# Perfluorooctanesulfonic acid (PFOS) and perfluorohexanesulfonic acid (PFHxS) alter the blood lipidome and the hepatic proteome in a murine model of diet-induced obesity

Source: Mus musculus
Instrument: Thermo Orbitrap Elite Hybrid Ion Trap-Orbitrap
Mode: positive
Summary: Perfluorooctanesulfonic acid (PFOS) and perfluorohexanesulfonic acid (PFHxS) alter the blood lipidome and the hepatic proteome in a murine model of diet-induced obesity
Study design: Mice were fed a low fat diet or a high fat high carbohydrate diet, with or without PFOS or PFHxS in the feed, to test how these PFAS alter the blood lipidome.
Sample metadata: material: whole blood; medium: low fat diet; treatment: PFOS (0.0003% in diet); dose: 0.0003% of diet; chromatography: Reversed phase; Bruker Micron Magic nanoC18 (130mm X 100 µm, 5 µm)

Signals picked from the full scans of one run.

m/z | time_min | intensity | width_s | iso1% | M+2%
683.420 | 32.67 | 8.7e2 | 34 | - | -
661.250 | 32.70 | 9.2e2 | 107 | - | -
665.901 | 32.70 | 7.9e2 | 24 | - | -
718.459 | 32.70 | 7.9e2 | 15 | - | -
685.897 | 32.70 | 7.0e2 | 21 | - | -
624.236 | 32.72 | 1.4e3 | 264 | - | -
576.195 | 32.72 | 7.3e2 | 15 | - | -
657.387 | 32.75 | 9.2e2 | 31 | - | -
687.914 | 32.82 | 9.6e2 | 30 | 68 | -
540.159 | 32.85 | 1.8e3 | 463 | - | -
705.433 | 32.85 | 1.2e3 | 25 | - | -
679.400 | 32.85 | 1.1e3 | 23 | 69 | -
374.244 | 32.85 | 1.1e3 | 13 | - | -
635.154 | 32.85 | 1.0e3 | 29 | - | -
577.334 | 32.85 | 8.1e2 | 48 | - | -
614.387 | 32.85 | 7.4e2 | 20 | - | -
707.910 | 32.85 | 7.3e2 | 25 | - | -
502.293 | 32.85 | 6.9e2 | 10 | - | -
686.199 | 32.90 | 3.5e3 | 403 | 49 | -
432.090 | 32.90 | 1.5e3 | 43 | - | -
631.353 | 32.90 | 1.2e3 | 84 | - | -
664.161 | 32.90 | 9.9e2 | 48 | - | -
709.927 | 32.90 | 8.6e2 | 29 | - | -
697.361 | 32.90 | 8.6e2 | 78 | - | -
711.454 | 32.90 | 8.6e2 | 24 | - | -
669.404 | 32.90 | 8.6e2 | 22 | - | -
691.418 | 32.90 | 7.7e2 | 32 | - | -
626.233 | 32.90 | 6.9e2 | 33 | - | -
664.197 | 32.96 | 4.9e3 | 14 | 42 | -
494.192 | 32.96 | 2.1e3 | 25 | - | -
701.413 | 32.96 | 1.1e3 | 25 | 115 | -
558.245 | 32.96 | 9.6e2 | 28 | - | -
620.291 | 32.96 | 7.1e2 | 44 | - | -
440.088 | 32.98 | 5.6e3 | 14 | 26 | -
462.070 | 32.98 | 2.0e3 | 17 | - | -
516.174 | 32.98 | 1.5e3 | 21 | - | -
483.353 | 32.98 | 1.5e3 | 22 | - | -
426.177 | 32.98 | 1.4e3 | 11 | - | -
702.213 | 32.98 | 1.0e3 | 46 | - | -
543.328 | 32.98 | 9.9e2 | 20 | - | -
617.137 | 32.98 | 9.8e2 | 126 | - | -
1039.269 | 32.98 | 8.3e2 | 26 | - | -
448.099 | 32.98 | 7.3e2 | 101 | - | -
505.335 | 33.04 | 5.9e3 | 23 | 32 | -
357.049 | 33.04 | 3.8e3 | 48 | - | -
500.379 | 33.04 | 1.9e3 | 22 | - | -
736.432 | 33.04 | 1.0e3 | 39 | - | -
522.117 | 33.04 | 1.0e3 | 49 | - | -
724.954 | 33.04 | 9.4e2 | 24 | - | -
659.235 | 33.04 | 8.9e2 | 39 | - | -
433.065 | 33.04 | 8.6e2 | 44 | - | -
675.379 | 33.04 | 8.5e2 | 34 | - | -
541.121 | 33.08 | 1.0e4 | 622 | 42 | 27
451.164 | 33.08 | 1.5e3 | 71 | - | -
482.192 | 33.08 | 1.2e3 | 14 | - | -
702.941 | 33.08 | 9.2e2 | 43 | - | -
559.324 | 33.08 | 8.8e2 | 41 | - | -
677.245 | 33.08 | 8.4e2 | 95 | - | -
483.133 | 33.08 | 7.3e2 | 17 | - | -
505.104 | 33.14 | 1.3e4 | 638 | 30 | -
469.098 | 33.14 | 9.8e3 | 108 | - | -
500.243 | 33.14 | 2.2e3 | 15 | - | -
419.181 | 33.14 | 1.6e3 | 17 | - | -
643.239 | 33.14 | 1.3e3 | 147 | - | -
782.569 | 33.14 | 1.2e3 | 25 | - | -
776.232 | 33.14 | 1.1e3 | 50 | - | -
636.400 | 33.14 | 1.0e3 | 75 | - | -
580.124 | 33.14 | 1.0e3 | 60 | - | -
417.246 | 33.14 | 8.9e2 | 58 | - | -
538.218 | 33.14 | 7.1e2 | 14 | - | -
1037.270 | 33.14 | 6.9e2 | 48 | 101 | -
399.199 | 33.18 | 3.5e3 | 25 | 25 | -
351.142 | 33.18 | 1.5e3 | 89 | - | -
387.097 | 33.18 | 1.5e3 | 88 | - | -
417.040 | 33.18 | 1.4e3 | 17 | - | -
566.070 | 33.18 | 1.1e3 | 51 | - | -
570.244 | 33.18 | 8.8e2 | 23 | - | -
435.199 | 33.18 | 8.4e2 | 25 | - | -
447.293 | 33.18 | 8.0e2 | 17 | - | -
497.272 | 33.18 | 7.8e2 | 22 | - | -
725.468 | 33.18 | 7.1e2 | 22 | - | -
441.297 | 33.21 | 6.5e3 | 58 | 29 | -
441.072 | 33.21 | 3.1e3 | 73 | - | -
361.139 | 33.21 | 2.5e3 | 14 | - | -
423.235 | 33.21 | 1.2e3 | 165 | - | -
724.452 | 33.21 | 1.2e3 | 61 | - | -
528.199 | 33.21 | 1.1e3 | 71 | - | -
455.313 | 33.21 | 1.1e3 | 81 | - | -
427.230 | 33.21 | 9.8e2 | 37 | - | -
447.345 | 33.21 | 8.5e2 | 7 | - | -
396.069 | 33.21 | 8.5e2 | 10 | - | -
493.313 | 33.21 | 7.3e2 | 14 | - | -
425.287 | 33.23 | 9.9e3 | 123 | 22 | -
470.099 | 33.23 | 2.4e3 | 108 | - | -
469.328 | 33.23 | 2.2e3 | 55 | - | -
350.987 | 33.23 | 2.0e3 | 70 | - | -
475.266 | 33.23 | 1.5e3 | 109 | - | -
391.077 | 33.23 | 1.3e3 | 96 | - | -
385.183 | 33.23 | 1.1e3 | 53 | - | -
419.315 | 33.23 | 1.0e3 | 48 | - | -
